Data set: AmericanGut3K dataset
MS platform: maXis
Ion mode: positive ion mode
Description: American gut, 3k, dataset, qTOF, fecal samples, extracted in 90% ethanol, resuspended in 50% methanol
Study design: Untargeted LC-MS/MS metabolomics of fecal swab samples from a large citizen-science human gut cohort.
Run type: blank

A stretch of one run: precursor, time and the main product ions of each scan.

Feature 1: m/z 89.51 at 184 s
{87.00, 1000}; {78.00, 192}; {83.00, 53}; {87.51, 37}; {88.00, 30};
{83.99, 17}; {86.01, 13}; {78.50, 12}; {77.00, 11}; {79.00, 11}

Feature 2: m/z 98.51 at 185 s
{87.00, 1000}; {98.51, 622}; {78.00, 504}; {96.01, 450}; {88.01, 99};
{79.00, 84}; {90.95, 78}; {97.01, 75}; {89.68, 54}

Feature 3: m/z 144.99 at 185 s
{121.97, 1000}; {144.98, 314}; {131.96, 268}; {122.97, 133}; {132.04, 79};
{117.96, 74}; {129.97, 74}; {132.97, 74}; {119.97, 69}; {122.02, 69};
{118.97, 64}; {117.98, 61}; {103.95, 57}; {123.96, 52}; {133.97, 47}

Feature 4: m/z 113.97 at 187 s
{113.96, 1000}; {90.95, 446}; {100.94, 228}; {108.96, 44}; {102.01, 8};
{101.94, 7}; {91.95, 7}

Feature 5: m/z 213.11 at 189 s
{213.11, 1000}; {131.93, 358}; {125.99, 245}; {149.94, 245}; {172.95, 125};
{84.96, 113}; {130.96, 110}; {173.97, 107}; {189.99, 104}; {189.95, 95};
{130.94, 92}; {136.90, 76}; {152.90, 73}; {211.60, 70}; {167.95, 67};
{194.09, 67}; {161.92, 64}; {90.89, 55}

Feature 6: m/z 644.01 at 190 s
{644.01, 1000}; {437.03, 135}; {516.30, 103}; {414.30, 92}; {424.70, 92};
{582.73, 87}; {263.06, 82}; {602.03, 82}; {408.26, 79}; {493.53, 79};
{547.08, 79}; {579.10, 79}; {319.07, 74}; {433.95, 74}; {570.69, 74};
{309.38, 71}; {521.22, 71}; {521.99, 69}

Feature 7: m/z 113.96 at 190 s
{113.96, 1000}; {90.95, 378}; {100.94, 241}; {108.96, 34}; {92.51, 16};
{101.94, 11}; {100.01, 9}; {93.01, 8}; {100.85, 8}; {90.00, 6}

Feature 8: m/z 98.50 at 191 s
{87.00, 1000}; {98.51, 682}; {96.01, 260}; {78.00, 217}; {97.00, 133};
{87.50, 96}; {85.01, 87}; {87.09, 65}; {89.50, 65}; {96.51, 46};
{90.95, 43}

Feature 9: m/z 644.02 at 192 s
{644.02, 1000}; {297.49, 139}; {602.02, 130}; {606.40, 126}; {588.27, 108};
{605.91, 105}; {579.73, 102}; {597.93, 102}; {623.96, 102}; {621.19, 99};
{397.34, 96}; {605.85, 96}; {622.90, 96}; {202.97, 93}; {465.32, 90};
{601.86, 90}; {467.94, 87}; {640.95, 87}

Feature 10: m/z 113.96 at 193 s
{113.96, 1000}; {90.95, 539}; {100.94, 279}; {108.96, 45}; {99.01, 14};
{110.51, 13}; {91.95, 12}; {89.96, 11}; {101.95, 10}

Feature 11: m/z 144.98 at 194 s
{121.97, 1000}; {131.96, 527}; {144.98, 518}; {115.94, 68}; {117.98, 60};
{121.03, 58}; {122.02, 44}; {125.52, 42}; {84.96, 33}; {144.96, 33};
{132.96, 29}

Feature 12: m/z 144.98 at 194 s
{121.97, 1000}; {144.98, 327}; {131.96, 226}; {123.97, 34}; {119.97, 33};
{98.98, 31}; {114.96, 31}; {122.97, 31}; {122.01, 29}; {132.96, 29};
{136.04, 28}; {102.97, 25}; {117.07, 24}; {118.94, 24}

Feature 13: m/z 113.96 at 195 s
{113.96, 1000}; {90.95, 403}; {100.94, 312}; {108.96, 53}; {103.50, 14};
{84.00, 13}; {92.00, 12}; {95.06, 12}; {94.99, 10}; {103.95, 7}

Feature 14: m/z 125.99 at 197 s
{84.96, 1000}; {116.97, 349}; {115.97, 302}; {115.95, 121}; {125.94, 87}

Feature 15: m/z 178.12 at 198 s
{178.12, 1000}; {119.05, 267}; {91.05, 174}; {134.96, 121}; {178.10, 116};
{150.01, 114}; {168.06, 91}; {137.96, 74}; {166.55, 70}; {79.19, 60};
{144.99, 58}; {154.54, 56}; {143.00, 53}; {116.93, 49}; {156.98, 46};
{178.16, 44}; {163.48, 37}

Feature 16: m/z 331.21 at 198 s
{331.21, 1000}; {282.88, 141}; {287.89, 108}; {329.19, 79}; {233.07, 77};
{244.89, 77}; {324.19, 72}; {91.06, 70}; {241.01, 64}; {242.89, 64};
{270.19, 62}; {190.87, 60}; {202.87, 60}; {218.88, 60}; {269.86, 60};
{160.97, 58}; {192.03, 58}; {257.16, 56}

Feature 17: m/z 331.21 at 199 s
{331.21, 1000}; {282.89, 109}; {227.20, 74}; {329.19, 69}; {264.87, 62};
{236.87, 54}; {306.85, 54}; {309.23, 54}; {223.13, 52}; {308.49, 51};
{289.08, 45}; {311.12, 45}; {225.04, 41}; {292.55, 41}; {308.90, 41};
{313.29, 41}; {229.88, 40}; {278.00, 39}

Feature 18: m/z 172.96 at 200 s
{131.93, 1000}; {149.94, 422}; {173.08, 227}; {90.90, 199}; {132.92, 120};
{151.94, 118}; {119.09, 94}; {132.01, 92}; {125.05, 86}; {136.95, 83};
{158.06, 83}; {172.95, 83}; {130.97, 77}; {154.08, 69}; {108.99, 64};
{167.95, 64}; {150.01, 62}; {160.99, 62}

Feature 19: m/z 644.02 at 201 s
{644.01, 1000}; {622.05, 189}; {533.89, 172}; {208.89, 120}; {226.96, 110};
{261.69, 103}; {605.85, 103}; {621.73, 96}; {377.80, 93}; {259.95, 89};
{291.82, 89}; {299.81, 89}; {446.40, 89}; {605.97, 86}; {266.91, 82};
{462.72, 82}; {620.69, 82}; {337.78, 79}

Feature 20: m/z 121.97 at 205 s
{113.96, 1000}; {99.95, 295}; {121.97, 106}; {109.94, 63}; {90.94, 47};
{84.96, 35}; {102.94, 31}; {111.97, 30}; {110.52, 29}; {107.95, 28};
{88.95, 26}; {100.94, 22}; {113.72, 21}; {98.94, 20}; {117.93, 19};
{119.89, 19}; {115.94, 18}; {122.11, 16}

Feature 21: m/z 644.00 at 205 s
{644.01, 1000}; {622.06, 137}; {475.79, 134}; {417.00, 124}; {608.26, 124};
{113.96, 120}; {308.49, 120}; {602.98, 117}; {301.89, 113}; {606.93, 107};
{158.98, 103}; {399.80, 100}; {589.74, 96}; {602.01, 96}; {387.39, 93};
{450.80, 93}; {518.96, 93}; {640.99, 93}

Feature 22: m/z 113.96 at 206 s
{113.96, 1000}; {90.95, 348}; {100.94, 166}; {108.96, 48}; {110.51, 13};
{89.96, 9}; {114.09, 8}; {90.00, 8}; {101.94, 7}; {91.95, 7};
{100.01, 6}

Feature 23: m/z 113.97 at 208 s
{113.96, 1000}; {90.95, 412}; {100.94, 293}; {108.96, 38}; {91.95, 10};
{106.88, 10}; {113.93, 9}; {92.96, 8}; {110.96, 8}; {90.00, 7};
{89.96, 7}; {93.96, 7}; {99.96, 6}; {102.94, 6}

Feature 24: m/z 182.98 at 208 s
{141.96, 1000}; {159.97, 610}; {97.97, 543}; {113.96, 232}; {155.97, 33};
{142.96, 31}; {131.97, 27}; {182.99, 23}; {137.00, 21}; {158.97, 20};
{128.94, 20}; {128.27, 18}; {160.98, 15}; {178.95, 15}; {116.93, 14};
{136.95, 14}; {177.95, 14}; {125.97, 13}

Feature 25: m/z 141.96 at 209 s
{97.97, 1000}; {113.96, 575}; {141.96, 213}; {131.97, 153}; {115.98, 86};
{118.94, 73}; {114.97, 67}; {100.94, 64}; {108.96, 53}; {138.55, 51};
{127.53, 48}; {130.97, 47}; {136.95, 47}; {90.95, 44}; {119.05, 44};
{126.97, 44}; {89.94, 41}; {109.04, 41}

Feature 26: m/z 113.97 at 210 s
{113.96, 1000}; {90.95, 401}; {100.94, 243}; {108.96, 78}; {101.94, 20};
{114.09, 17}; {86.84, 10}; {113.93, 10}; {89.94, 9}; {88.95, 8};
{91.95, 7}; {114.02, 5}

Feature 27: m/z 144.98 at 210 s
{121.97, 1000}; {131.96, 401}; {144.98, 287}; {121.95, 45}; {126.94, 42};
{145.05, 41}; {80.94, 40}; {116.96, 38}; {130.54, 32}; {126.97, 28};
{121.88, 27}; {121.82, 26}; {128.07, 26}

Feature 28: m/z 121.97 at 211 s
{113.96, 1000}; {99.95, 299}; {90.95, 224}; {109.94, 99}; {100.94, 97};
{117.96, 97}; {111.97, 92}; {121.96, 91}; {115.95, 61}; {97.96, 59};
{113.94, 51}; {118.51, 41}; {117.94, 31}; {122.11, 31}; {92.90, 26};
{96.94, 26}; {98.94, 26}; {87.94, 25}

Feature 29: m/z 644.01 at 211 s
{644.02, 1000}; {641.00, 284}; {570.75, 141}; {384.70, 116}; {173.02, 112};
{596.70, 106}; {610.96, 106}; {350.90, 103}; {348.79, 91}; {536.68, 91};
{213.93, 88}; {530.87, 88}; {642.02, 88}; {598.99, 84}; {622.02, 84};
{168.96, 81}; {311.97, 81}; {417.04, 81}

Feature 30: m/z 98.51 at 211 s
{87.00, 1000}; {98.51, 529}; {78.00, 411}; {96.01, 200}; {90.95, 170};
{83.00, 120}; {95.02, 85}; {79.00, 74}; {96.51, 67}; {88.00, 60};
{79.48, 53}; {87.23, 37}

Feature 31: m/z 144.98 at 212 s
{121.97, 1000}; {131.96, 369}; {144.98, 271}; {122.02, 98}; {123.96, 51};
{92.90, 37}; {119.02, 37}; {87.94, 36}; {121.63, 35}; {103.95, 34};
{100.97, 31}; {130.96, 26}; {132.97, 26}; {104.01, 25}; {118.97, 25};
{84.96, 24}; {127.94, 24}; {87.90, 23}

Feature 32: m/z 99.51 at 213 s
{87.00, 1000}; {78.00, 599}; {96.01, 290}; {90.51, 136}; {88.00, 125};
{90.94, 120}; {98.01, 93}; {96.51, 69}; {87.50, 66}; {88.96, 51}

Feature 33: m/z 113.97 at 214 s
{113.96, 1000}; {90.95, 450}; {100.94, 193}; {108.96, 34}; {102.51, 13};
{114.10, 9}; {109.03, 7}; {91.95, 6}; {89.93, 6}; {92.00, 5}

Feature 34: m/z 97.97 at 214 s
{87.00, 1000}; {96.01, 353}; {78.00, 287}; {89.51, 157}; {97.97, 128};
{95.01, 83}; {88.00, 72}; {83.00, 66}; {90.95, 53}

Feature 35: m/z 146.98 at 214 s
{123.96, 1000}; {133.96, 782}; {146.98, 411}; {124.01, 242}; {128.95, 169};
{122.97, 150}; {130.21, 129}; {147.04, 107}; {132.96, 104}; {123.76, 101};
{86.97, 92}; {88.97, 92}; {124.96, 92}; {135.53, 83}; {123.93, 77};
{131.25, 77}; {125.82, 49}

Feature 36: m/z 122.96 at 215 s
{113.96, 1000}; {99.95, 500}; {122.96, 228}; {90.95, 132}; {109.95, 98};
{117.96, 88}; {114.96, 76}; {115.94, 61}; {100.94, 53}; {123.05, 40};
{102.51, 36}; {97.95, 31}; {116.93, 31}; {115.80, 27}; {81.94, 26};
{88.95, 26}; {101.76, 26}; {106.00, 25}

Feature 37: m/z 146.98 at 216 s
{123.96, 1000}; {133.96, 612}; {146.98, 193}; {144.56, 154}; {124.97, 127};
{124.02, 102}; {130.03, 82}; {97.97, 61}; {133.11, 48}; {121.97, 43}

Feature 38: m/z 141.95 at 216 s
{97.97, 1000}; {113.96, 347}; {131.97, 194}; {141.96, 192}; {118.94, 165};
{128.94, 65}; {98.97, 63}; {132.98, 61}; {101.04, 43}; {121.96, 43};
{117.52, 39}; {112.96, 34}; {137.97, 34}; {118.98, 33}; {141.92, 32};
{113.89, 31}; {123.05, 29}; {116.97, 28}

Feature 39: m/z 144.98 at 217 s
{121.97, 1000}; {131.96, 425}; {144.98, 151}; {104.01, 58}; {132.96, 50};
{122.02, 48}; {103.96, 40}; {124.02, 39}; {117.98, 38}; {84.95, 35};
{122.97, 33}; {118.56, 32}; {128.08, 32}; {142.97, 29}; {99.01, 28};
{123.96, 28}; {97.99, 27}; {128.93, 27}

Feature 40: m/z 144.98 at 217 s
{121.97, 1000}; {131.96, 462}; {144.98, 304}; {131.93, 40}; {132.96, 38};
{98.99, 28}; {145.03, 27}; {122.19, 26}; {145.10, 22}; {115.96, 21};
{133.96, 16}

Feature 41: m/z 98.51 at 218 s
{87.00, 1000}; {98.51, 676}; {96.01, 258}; {87.51, 178}; {78.00, 142};
{90.95, 142}; {75.69, 107}; {89.51, 100}; {97.00, 80}; {83.00, 69};
{93.00, 64}; {88.00, 60}; {89.94, 53}; {89.65, 38}

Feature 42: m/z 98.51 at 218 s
{87.00, 1000}; {96.01, 369}; {98.51, 273}; {78.00, 203}; {87.51, 68};
{90.95, 62}; {97.01, 56}; {82.00, 55}; {95.83, 49}; {96.04, 47};
{87.05, 43}; {96.48, 32}

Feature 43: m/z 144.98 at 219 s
{121.97, 1000}; {131.96, 424}; {144.98, 235}; {122.02, 49}; {121.51, 31};
{122.96, 31}; {128.94, 29}; {89.04, 28}; {104.01, 28}; {127.98, 27};
{84.96, 25}; {103.95, 19}

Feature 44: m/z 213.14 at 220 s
{213.14, 1000}; {131.93, 602}; {172.96, 285}; {149.94, 116}; {213.10, 114};
{195.12, 111}; {145.04, 104}; {84.96, 92}; {204.05, 90}; {125.99, 76};
{115.99, 74}; {196.13, 70}; {159.11, 63}; {90.91, 62}; {212.91, 58};
{146.05, 53}; {188.92, 53}; {195.07, 53}

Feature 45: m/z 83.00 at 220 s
{78.00, 1000}; {83.00, 246}

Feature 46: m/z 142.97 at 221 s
{97.97, 1000}; {113.96, 378}; {118.94, 93}; {131.98, 85}; {98.97, 81};
{121.96, 81}; {88.51, 63}; {79.50, 51}; {116.98, 51}; {115.98, 46};
{117.98, 46}; {142.93, 44}; {128.93, 42}; {90.95, 40}; {114.97, 37};
{136.94, 32}

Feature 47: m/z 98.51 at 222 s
{87.00, 1000}; {96.01, 667}; {78.00, 590}; {98.51, 394}; {88.00, 241};
{90.95, 168}; {87.50, 114}; {75.02, 108}; {79.00, 102}

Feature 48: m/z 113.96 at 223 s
{113.96, 1000}; {90.95, 382}; {100.94, 241}; {102.51, 23}; {108.96, 19};
{102.01, 18}; {93.00, 11}; {99.96, 11}; {104.03, 10}; {94.01, 9};
{98.95, 7}; {113.85, 6}

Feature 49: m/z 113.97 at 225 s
{113.96, 1000}; {90.95, 430}; {100.94, 251}; {108.96, 85}; {110.51, 26};
{101.94, 18}; {92.00, 13}; {108.94, 12}; {92.95, 8}

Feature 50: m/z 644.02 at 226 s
{644.01, 1000}; {641.01, 135}; {374.86, 83}; {479.42, 77}; {322.78, 71};
{504.50, 69}; {562.27, 69}; {575.86, 67}; {582.95, 67}; {349.03, 65};
{453.03, 65}; {534.97, 63}; {289.95, 61}; {430.22, 61}; {239.24, 58};
{601.03, 58}; {640.95, 58}; {136.92, 56}

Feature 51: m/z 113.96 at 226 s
{113.96, 1000}; {90.95, 560}; {100.94, 455}; {108.96, 88}; {92.00, 30};
{98.22, 25}; {90.00, 24}; {96.01, 21}; {84.56, 20}; {111.97, 20};
{101.51, 19}; {102.51, 17}; {92.61, 15}; {99.96, 12}

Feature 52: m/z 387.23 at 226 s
{387.24, 1000}; {346.99, 175}; {366.97, 148}; {385.29, 135}; {118.09, 131};
{212.89, 131}; {236.88, 121}; {352.31, 118}; {217.14, 115}; {134.95, 108};
{339.84, 108}; {135.03, 104}; {270.02, 104}; {306.84, 104}; {280.86, 101};
{336.48, 101}; {114.97, 94}; {253.95, 94}

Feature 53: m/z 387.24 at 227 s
{387.24, 1000}; {342.93, 213}; {368.22, 171}; {367.50, 163}; {334.99, 147};
{339.01, 143}; {357.94, 140}; {294.99, 136}; {239.07, 128}; {365.97, 128};
{160.01, 124}; {298.80, 124}; {349.33, 120}; {212.91, 116}; {302.83, 112};
{305.22, 112}; {346.91, 109}; {255.07, 105}

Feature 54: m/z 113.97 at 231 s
{113.96, 1000}; {90.95, 542}; {100.94, 198}; {108.96, 102}; {114.09, 22};
{83.06, 16}; {101.00, 15}; {91.95, 11}; {101.94, 9}; {114.06, 7}

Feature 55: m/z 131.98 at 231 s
{131.93, 1000}; {113.96, 641}; {131.97, 504}; {121.97, 390}; {90.90, 319};
{132.10, 308}; {108.91, 134}; {86.09, 120}; {108.99, 97}; {113.00, 97};
{97.52, 94}; {90.95, 85}; {119.02, 85}; {112.96, 80}; {128.05, 74};
{96.04, 66}; {104.01, 63}; {105.06, 63}

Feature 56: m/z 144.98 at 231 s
{121.97, 1000}; {131.96, 560}; {144.98, 293}; {123.96, 68}; {122.97, 54};
{132.96, 42}; {80.50, 38}; {98.98, 36}; {122.02, 35}; {88.97, 28};
{133.95, 26}; {116.97, 22}; {141.96, 19}

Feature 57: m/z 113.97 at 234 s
{113.96, 1000}; {90.95, 604}; {100.94, 311}; {108.96, 95}; {94.50, 24};
{83.06, 23}; {90.00, 23}; {111.79, 19}; {102.01, 18}; {91.95, 17};
{101.07, 15}; {92.50, 14}; {102.51, 14}; {98.95, 13}

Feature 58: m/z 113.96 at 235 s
{113.96, 1000}; {90.95, 306}; {100.94, 217}; {108.96, 66}; {91.00, 15};
{101.51, 13}; {90.00, 10}; {82.00, 10}; {91.95, 9}; {100.98, 8};
{114.05, 8}

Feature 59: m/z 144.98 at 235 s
{121.97, 1000}; {131.96, 573}; {144.98, 383}; {117.98, 55}; {122.02, 44};
{133.96, 41}; {80.99, 37}; {133.54, 34}; {135.05, 34}; {123.97, 32};
{109.27, 31}; {120.94, 25}; {102.77, 23}; {127.96, 20}; {128.95, 19};
{102.89, 18}; {122.97, 16}; {122.75, 15}

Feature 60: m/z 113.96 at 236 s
{113.96, 1000}; {90.95, 427}; {100.94, 237}; {108.96, 61}; {91.95, 11};
{91.00, 11}; {108.01, 8}; {99.96, 8}; {101.94, 6}; {92.95, 6};
{89.95, 6}
